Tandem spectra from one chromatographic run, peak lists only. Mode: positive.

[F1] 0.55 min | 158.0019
- > 50 %: 125.0016
- 15–50 %: 97.0069,106.9911
- ≤ 15 %: 78.9966,120.0227,130.0069,148.0173,158.0017

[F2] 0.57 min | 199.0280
- > 50 %: 125.0017,158.0018
- 15–50 %: 97.0070,106.9912,176.0122
- ≤ 15 %: 78.9966,90.9761,130.0070,148.0174

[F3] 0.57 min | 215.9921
- > 50 %: 157.0250,192.9761
- 15–50 %: 210.9867
- ≤ 15 %: 175.0721,190.1866,215.9917

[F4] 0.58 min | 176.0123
- > 50 %: 125.0017
- 15–50 %: 97.0070,106.9913,158.0019,176.0123
- ≤ 15 %: 78.9967,120.0227,130.0070,148.0175,152.9965

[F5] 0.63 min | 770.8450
- > 50 %: 226.9501
- 15–50 %: 90.9760,158.9631,362.9240
- ≤ 15 %: 294.9370,430.9109

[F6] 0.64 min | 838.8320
- > 50 %: 226.9501
- 15–50 %: 90.9760,158.9631,362.9241,430.9107
- ≤ 15 %: 294.9369,498.8994

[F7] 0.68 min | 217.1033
- > 50 %: 217.1031
- 15–50 %: 80.9475
- ≤ 15 %: 90.9761,134.8855,152.8960,199.1509

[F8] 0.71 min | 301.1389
- > 50 %: 80.9475,301.1396
- ≤ 15 %: 82.9445,124.8966,126.8944,138.9056,242.7300,245.0776,283.1721

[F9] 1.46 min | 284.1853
- > 50 %: 284.1836
- 15–50 %: 115.0553,159.0806,203.1071,221.1173,248.1632,266.1732
- ≤ 15 %: 127.0220,133.0856,239.1473

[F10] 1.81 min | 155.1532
- > 50 %: 155.1532
- 15–50 %: 113.9629,131.9733
- ≤ 15 %: 81.0694,83.0850,90.9471,93.0691,95.0486,95.0850,97.0643,108.9575,109.0642,109.1005

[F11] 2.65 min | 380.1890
- > 50 %: 86.0962,130.1587
- 15–50 %: 79.8880,84.0807,125.8799,174.9409,357.0881,362.2321

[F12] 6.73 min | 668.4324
- > 50 %: 668.4366
- 15–50 %: 88.0388,650.4239
- ≤ 15 %: 81.0695,85.0643,93.0694,95.0485,95.0850,105.0691,107.0849,109.1004,111.0798,119.0847,121.1004,133.1004,135.0796,135.1158,137.0954,145.1003,147.1159,149.0952,155.1055,161.0951,175.1470,280.1891,298.1994,614.4001,632.4137

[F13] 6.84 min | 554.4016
- > 50 %: 554.4055
- 15–50 %: 518.3809,536.3913
- ≤ 15 %: 81.0695,93.0693,95.0487,95.0849,105.0693,107.0847,109.1005,110.0959,119.0846,121.1005,122.0955,123.0988,133.1001,138.0903,147.1159,156.1008,182.1163,238.1792,284.2198,294.2043,312.2150,444.3436,462.3540,480.3654,500.3700

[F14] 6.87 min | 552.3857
- > 50 %: 552.3896
- 15–50 %: 95.0849,122.0956,156.1010,182.1164,236.1630,310.1992,516.3651,534.3763
- ≤ 15 %: 81.0695,93.0693,105.0693,107.0849,109.1006,110.0958,113.0954,119.0849,121.1003,133.1002,138.0905,147.1158,183.1198,196.1317,208.1681,282.2039,442.3284,460.3394,498.3536

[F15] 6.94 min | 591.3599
- > 50 %: 591.3649
- 15–50 %: 555.3397,573.3503
- ≤ 15 %: 81.0697,85.0646,89.0593,93.0695,95.0487,95.0848,98.0958,105.0693,107.0849,119.0851,121.1006,131.0842,147.1158,149.0953,159.0798,177.0899,208.1685,230.1890,248.1995,330.2292,365.2405,389.2765,469.3042,529.3640,537.3351

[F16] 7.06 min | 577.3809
- > 50 %: 559.3714,577.3853
- 15–50 %: 541.3610
- ≤ 15 %: 81.0696,85.0643,93.0694,95.0487,95.0849,97.0642,98.0958,105.0693,107.0850,109.0641,109.1006,119.0847,121.1001,135.0795,145.1001,149.0952,170.1531,177.0902,198.1475,437.2981,461.3339,465.2946,511.3505,523.3552,529.3617

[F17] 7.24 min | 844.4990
- > 50 %: 93.0694,95.0486,95.0849,107.0848,109.0643,121.0640,121.1003,133.1003,135.0797,159.1159,790.4702,808.4817
- 15–50 %: 81.0695,105.0692,111.0797,119.0848,123.0796,147.0797,147.1157,149.0950,151.0745,161.0948,163.1111,165.0901,205.1205,219.1370,754.4482,772.4549

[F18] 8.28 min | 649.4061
- > 50 %: 81.0694,95.0484,95.0848,107.0848,109.0641,109.1005,117.0902,119.0847,121.1005,149.0952,151.0744,163.1108,167.1055,207.1364,221.1520,631.4077
- 15–50 %: 93.0696,105.0689,123.0793,133.1003,135.0797,145.1004,157.0998,171.1158,181.1215,189.1259,193.0595,323.1582

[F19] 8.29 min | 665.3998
- > 50 %: 665.4077
- 15–50 %: 93.0693,95.0486,95.0848,105.0691,107.0848,109.0642,109.1005,119.0846,121.1004,123.0798,125.0954,133.1001,135.0795,145.1001,149.0953,151.0745,163.1105,167.1054,189.1262,207.1369,647.3925
- ≤ 15 %: 81.0695,137.0953,157.1000,161.0952,221.1524,233.1521

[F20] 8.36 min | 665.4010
- > 50 %: 665.4031
- 15–50 %: 93.0691,95.0485,95.0850,105.0692,107.0848,109.1005,119.0847,121.1004,123.0794,133.1002,135.0795,145.1000,149.0954,151.0741,161.0951,163.1105,167.1056,189.1261,207.1364,647.3986
- ≤ 15 %: 97.0641,109.0641,147.1162,159.1161,165.0894,173.1316,221.1525

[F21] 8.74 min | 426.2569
- > 50 %: 193.0596,265.1167
- 15–50 %: 337.1738,426.2593
- ≤ 15 %: 81.0694,83.0852,85.0643,93.0694,95.0850,107.0849,109.1006,119.0846,121.1002,123.1162,125.0950,127.1109,133.1008,149.0703,175.0492,177.1388,203.1173,205.0587,211.0699,221.1274,247.1066,324.1946,408.2471,408.3004

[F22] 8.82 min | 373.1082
- > 50 %: 214.9521
- 15–50 %: 196.9415,327.0767
- ≤ 15 %: 81.0696,93.0694,95.0850,105.0693,107.0849,109.1005,119.0848,121.1004,133.1003,147.1159,151.1107,159.1158,170.9623,178.9306,188.9729,219.9573,232.9626,237.9679,309.0658,332.0822,345.0873,350.0923

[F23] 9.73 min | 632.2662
- > 50 %: 632.2664
- 15–50 %: 313.1964
- ≤ 15 %: 81.0695,93.0691,95.0487,95.0850,97.0251,105.0690,107.0850,109.0639,109.1004,119.0847,121.1001,131.0695,133.1002,145.0728,149.0951,151.0741,213.1077,255.1549,271.1497,298.0696,331.2069,342.0593,479.2692,505.2486

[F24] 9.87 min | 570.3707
- > 50 %: 265.1165
- 15–50 %: 193.0595,337.1736
- ≤ 15 %: 127.1109,145.1214,175.0490,205.0595,211.0698,221.1276,247.1061,259.1678,260.1711,319.1629,409.2305,481.2872

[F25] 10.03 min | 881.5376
- > 50 %: 881.5391
- 15–50 %: 737.4969,809.5175
- ≤ 15 %: 93.0694,95.0851,107.0851,109.1008,123.1162,131.0695,180.0375,273.1642,313.1991,331.2074,389.2480,429.2833,461.2707,487.3231,679.4573,737.3962

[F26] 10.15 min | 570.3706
- > 50 %: 193.0594,265.1164
- 15–50 %: 337.1735
- ≤ 15 %: 127.1108,145.1212,149.0700,175.0490,177.1373,203.1164,205.0593,211.0697,221.1270,247.1060,409.2303,481.2876

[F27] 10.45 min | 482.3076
- > 50 %: 81.0695,93.0692,95.0848,107.0847,109.1004,121.1003,133.1002,135.1158,147.1158,149.0951,153.1263,161.1314,199.1466,283.2401,343.2610,360.2872,402.2975,420.3080,446.2867,464.2977,482.3011
- 15–50 %: 119.0847,145.1001,185.1311,318.2769,325.2505,361.2714,378.2979

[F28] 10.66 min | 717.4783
- > 50 %: 112.9991,156.9887
- 15–50 %: 138.9782
- ≤ 15 %: 81.0694,82.9890,95.0484,95.0848,98.9835,99.0797,101.0954,107.0844,109.0638,109.1003,110.9837,115.0744,117.0900,121.1005,123.0797,133.1007,145.1000,149.0952,157.1216,159.1163,163.1104,293.1480,447.3443,581.9180,635.4071

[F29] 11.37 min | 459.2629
- > 50 %: 209.1134,291.0762,347.1382,403.2006
- 15–50 %: 113.0201,225.0904,347.0931
- ≤ 15 %: 83.0099,95.0854,96.9890,107.0854,112.0122,112.9667,151.1093,153.0510,167.0672,168.0746,179.1030,195.0978,197.0353,202.9432,224.1369,227.1243,234.9690,250.1397,259.0772,263.0449,459.2685

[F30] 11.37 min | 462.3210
- > 50 %: 363.2043
- 15–50 %: 462.3203
- ≤ 15 %: 236.0690,251.0796,252.0878,264.0872,265.0961,289.1086,306.1341,317.1402,334.1718

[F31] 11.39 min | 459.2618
- > 50 %: 209.1133,225.0903,347.0939
- 15–50 %: 112.0122,113.0200,224.1367,234.9688,403.2003
- ≤ 15 %: 83.0098,96.9889,112.9659,123.0770,151.1082,153.0510,167.0666,168.0744,179.1029,195.0977,200.0640,202.9427,227.1239,250.1398,258.0701,259.0778,266.1166,287.0724,291.0759,347.1375

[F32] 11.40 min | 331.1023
- > 50 %: 218.9780,331.1023
- 15–50 %: 124.9367
- ≤ 15 %: 81.0695,83.0852,85.1013,95.0848,101.9232,103.0383,104.9840,105.0687,107.0844,109.1002,121.1002,139.0123,142.9469,163.1460,175.0772,191.1427,260.0047,261.0580,289.2248,290.1559,290.8960,313.1762

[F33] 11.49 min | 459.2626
- > 50 %: 291.0761,347.1377,403.2006
- ≤ 15 %: 81.0695,107.0846,112.0123,113.0202,147.1159,197.0346,209.1133,225.0907,253.0971,263.0456,323.1618,347.0932,427.2766,459.2669

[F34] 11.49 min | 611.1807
- > 50 %: 91.0567,355.0675,356.0681
- 15–50 %: 167.0542,239.0934,240.0938,285.0077,286.0079,299.0596,300.0602,374.0787,419.9927
- ≤ 15 %: 92.0554,114.0725,149.0437,168.0546,221.0829,222.0834,225.0413,268.9763,269.9770,303.0179,304.0187,344.9741,345.9742,373.0782,416.0340,418.9922

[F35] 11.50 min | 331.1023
- > 50 %: 218.9780,331.1024
- 15–50 %: 124.9367
- ≤ 15 %: 81.0694,95.0848,98.9832,109.0994,139.9686,142.9470,328.3992

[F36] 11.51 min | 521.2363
- > 50 %: 521.2371
- 15–50 %: 124.9366,315.0713,404.2039,460.2660
- ≤ 15 %: 75.8808,81.0695,109.0637,165.0886,188.0702,209.1141,291.0760,292.0785,311.1808,320.9354,331.1038,347.1383,347.1760,348.1423,385.1768,403.1990,433.3271,459.2601,486.3610,503.2261,514.9383

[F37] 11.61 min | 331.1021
- > 50 %: 218.9780,331.1024
- 15–50 %: 124.9366
- ≤ 15 %: 91.0539,95.0845,97.1009,119.0850,142.9479,174.9194,218.9088,260.0043

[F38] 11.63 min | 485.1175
- > 50 %: 116.0521,172.1143
- ≤ 15 %: 95.0850,186.9264,204.9377,218.1017,439.1299

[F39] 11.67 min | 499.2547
- > 50 %: 481.2446
- ≤ 15 %: 90.9761,158.9630,226.9500,273.1773,275.0788,425.1817

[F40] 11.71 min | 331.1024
- > 50 %: 218.9781,331.1024
- 15–50 %: 124.9366
- ≤ 15 %: 81.0697,95.0842,103.0381,139.0121,142.9474,240.0439

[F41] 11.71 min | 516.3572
- > 50 %: 361.1904
- 15–50 %: 305.1281,417.2526,473.3147
- ≤ 15 %: 178.9702,249.0657,291.0943,292.0985,307.1075,363.1693,404.2211,475.3136

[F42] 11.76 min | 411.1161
- > 50 %: 343.1291
- 15–50 %: 243.1002,299.1622,355.2242
- ≤ 15 %: 95.0852,197.0978,225.0922,253.1601,361.1362,375.2854,384.1545

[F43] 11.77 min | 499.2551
- > 50 %: 481.2447
- 15–50 %: 90.9760,226.9502
- ≤ 15 %: 158.9630,275.0794,295.1274,331.1020,425.1815

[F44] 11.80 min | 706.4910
- > 50 %: 439.2003,495.2626
- 15–50 %: 383.1381,551.3244,607.3870,663.4493
- ≤ 15 %: 91.0569,93.0536,114.0726,167.0542,223.0619,225.0408,285.0086,286.0076,287.0051,288.0047,299.0586,300.0611,301.0556,327.0752,328.0795,357.0663,358.0645,359.0651,361.0238,454.2165,580.3607,706.4999

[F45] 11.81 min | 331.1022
- > 50 %: 218.9780,331.1023
- 15–50 %: 124.9367
- ≤ 15 %: 112.9234,142.9473,203.0941,248.9841,264.7133

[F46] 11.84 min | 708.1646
- > 50 %: 495.2631,496.2663,497.2693,609.3940,708.1652
- 15–50 %: 383.1385,384.1413,439.2002,440.2040,441.2066,551.3251,552.3281,553.3311,607.3861,608.3907,663.4509,665.4560
- ≤ 15 %: 80.9887,109.1005,116.1028,251.0454,307.1078,327.0764,328.0800,329.0810,385.1444,664.4532,691.4728

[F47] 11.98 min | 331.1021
- > 50 %: 218.9782,331.1021
- 15–50 %: 124.9367
- ≤ 15 %: 93.0690,109.8896,142.9470,219.0001,240.0954,322.9093,329.1513

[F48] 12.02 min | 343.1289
- > 50 %: 231.0743,343.1298
- 15–50 %: 107.0484
- ≤ 15 %: 83.0855,91.8643,149.0931,151.1084,212.9800,215.0791,233.0910,259.8220,283.1476,302.0779,302.1419

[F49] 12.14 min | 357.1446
- > 50 %: 297.0926,357.1453
- 15–50 %: 159.0644,327.1753
- ≤ 15 %: 82.0228,83.0850,117.0539,123.1162,125.1313,137.0567,155.1414,185.1530,187.9893,209.0763,237.0717,275.1112,297.1649,316.1032

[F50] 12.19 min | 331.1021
- > 50 %: 218.9780,331.1024
- 15–50 %: 124.9367
- ≤ 15 %: 84.9155,131.0847,249.0870,251.0872

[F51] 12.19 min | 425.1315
- > 50 %: 357.1449
- 15–50 %: 343.1293
- ≤ 15 %: 109.1007,124.9367,171.0615,215.0873,375.1569,384.1916,398.1705,425.1270

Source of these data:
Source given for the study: environmental samples
Mass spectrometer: Q Exactive
Preparation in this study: PPL solid-phase extraction of seawater and aerosol samples, methanol elution, LC-MS on Q Exactive.
Sample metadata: extract: PPL solid-phase extraction, methanol elution; time: bloom 2B
Title: IIN - MART2018 Sea Spray Aerosol
Keywords: Aerosol, DOM, Sea Spray Aerosol, Non-targted metabolomics
